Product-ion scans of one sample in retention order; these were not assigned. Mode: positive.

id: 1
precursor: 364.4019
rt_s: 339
data:
  160.0551: 530
  195.9548: 354
  266.9027: 150
  281.8564: 407
  284.9746: 371
  287.2260: 195
  305.1102: 999
  313.0956: 159
  316.3392: 53
  323.1160: 416
  339.0120: 44
  343.1400: 283
  345.9837: 53
  346.1317: 239
  349.2293: 283
  362.3217: 274

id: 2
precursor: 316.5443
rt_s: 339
data:
  86.1055: 845
  106.0862: 769
  149.0578: 615
  151.0635: 999
  213.0819: 596
  220.0705: 461
  254.9040: 769
  271.0760: 653
  287.7116: 461
  296.3059: 653
  298.3059: 403
  300.2057: 384
  314.3148: 845

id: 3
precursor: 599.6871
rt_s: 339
data:
  142.9354: 254
  142.9663: 459
  199.1649: 254
  239.1093: 467
  261.9303: 246
  273.9596: 278
  311.1283: 999
  312.1247: 843
  313.1307: 270
  313.2082: 385
  316.1870: 278
  317.3236: 246
  329.1339: 336
  335.1018: 368
  378.7384: 246
  391.3280: 352
  410.2660: 278
  442.1330: 319
  466.2911: 311
  503.3090: 360
  531.6102: 360
  534.2833: 262
  551.8920: 237
  556.0408: 401
  581.3367: 336
  581.7397: 278
  583.3436: 246
  597.3328: 336

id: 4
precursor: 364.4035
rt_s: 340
data:
  136.0210: 315
  194.9701: 41
  206.1546: 274
  251.0529: 171
  281.9900: 240
  305.1107: 267
  307.1081: 274
  319.2225: 185
  321.1520: 253
  322.1654: 219
  322.2189: 260
  323.1225: 999
  326.9934: 240
  341.1270: 226
  343.1215: 192
  346.1242: 164
  362.1967: 240

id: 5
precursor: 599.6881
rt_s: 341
data:
  107.0821: 259
  134.0720: 252
  142.9353: 356
  178.9296: 356
  221.1194: 259
  243.1129: 273
  265.1664: 349
  280.9284: 259
  280.9518: 300
  311.1224: 999
  311.2534: 300
  319.2223: 265
  331.1980: 328
  337.8862: 293
  355.2068: 293
  365.8405: 238
  387.2259: 259
  415.2373: 300
  416.2677: 245
  449.0412: 398
  453.2119: 259
  459.2249: 314
  541.0877: 252
  548.1683: 419
  552.2891: 370
  556.0217: 265
  578.3422: 300
  597.3430: 259

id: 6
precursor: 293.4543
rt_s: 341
data:
  118.0702: 197
  122.0594: 160
  127.0505: 189
  131.9724: 172
  136.0326: 143
  142.1205: 151
  160.1345: 999
  161.1359: 483
  161.9255: 55
  218.7472: 46
  247.8039: 92
  275.1759: 180
  283.0331: 109
  291.1944: 193
  291.2284: 97

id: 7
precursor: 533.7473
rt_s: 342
data:
  95.0880: 744
  173.0861: 255
  260.7562: 355
  293.1396: 377
  294.2136: 488
  302.0042: 444
  312.2054: 278
  350.2411: 322
  359.1436: 300
  363.1816: 377
  369.0784: 255
  396.0293: 178
  427.4477: 433
  481.2522: 255
  490.0956: 278
  495.3554: 488
  503.1704: 511
  517.3400: 433
  531.3289: 555
  531.3806: 999
  532.1738: 477
  532.2228: 455
  533.7498: 555

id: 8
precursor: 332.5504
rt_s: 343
data:
  113.0594: 701
  135.0065: 719
  141.9807: 683
  191.0396: 999
  195.0310: 210
  204.9108: 701
  227.0547: 736
  249.0110: 736
  289.7227: 701
  313.3276: 841
  315.1757: 771
  330.2968: 631

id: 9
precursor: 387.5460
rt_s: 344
data:
  107.0860: 907
  136.9201: 476
  139.0421: 553
  148.9457: 753
  164.8011: 523
  174.9307: 584
  191.1051: 953
  197.1145: 569
  204.9390: 476
  208.9831: 953
  231.1437: 507
  264.0817: 615
  279.1500: 538
  292.0738: 692
  305.1059: 507
  313.1827: 599
  323.1115: 476
  341.1371: 999
  346.1318: 523
  349.4105: 615
  351.1718: 538
  364.1407: 492
  366.0947: 615
  371.2633: 569
  372.2952: 476
  381.0305: 599
  385.2739: 538
  385.3481: 492

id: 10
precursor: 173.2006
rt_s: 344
data:
  130.0366: 966
  130.9715: 999
  132.0545: 932
  158.1111: 183

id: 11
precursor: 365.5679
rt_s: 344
data:
  126.9247: 515
  149.9550: 999
  160.0396: 546
  177.1136: 406
  204.0741: 890
  226.9494: 172
  243.9693: 702
  305.0919: 125
  307.0794: 578
  313.9613: 780
  321.2153: 531
  321.2581: 546

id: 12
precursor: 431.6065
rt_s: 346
data:
  131.0432: 242
  131.1001: 741
  157.9444: 387
  169.0649: 161
  204.0848: 81
  275.9936: 661
  326.3074: 999
  361.2373: 741
  371.2545: 548
  384.2035: 966
  384.2815: 435
  386.8051: 354
  409.2448: 226
  414.3766: 741
  429.2242: 209

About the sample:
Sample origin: Homo sapiens
Mass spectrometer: maXis
Preparation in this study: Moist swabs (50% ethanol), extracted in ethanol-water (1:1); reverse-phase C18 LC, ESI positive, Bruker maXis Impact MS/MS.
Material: skin swab
Extract: ethanol-water (1:1)
Method: electrospray ionization (positive), C18 reverse phase, maXis Impact
Clinical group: healthy
Study: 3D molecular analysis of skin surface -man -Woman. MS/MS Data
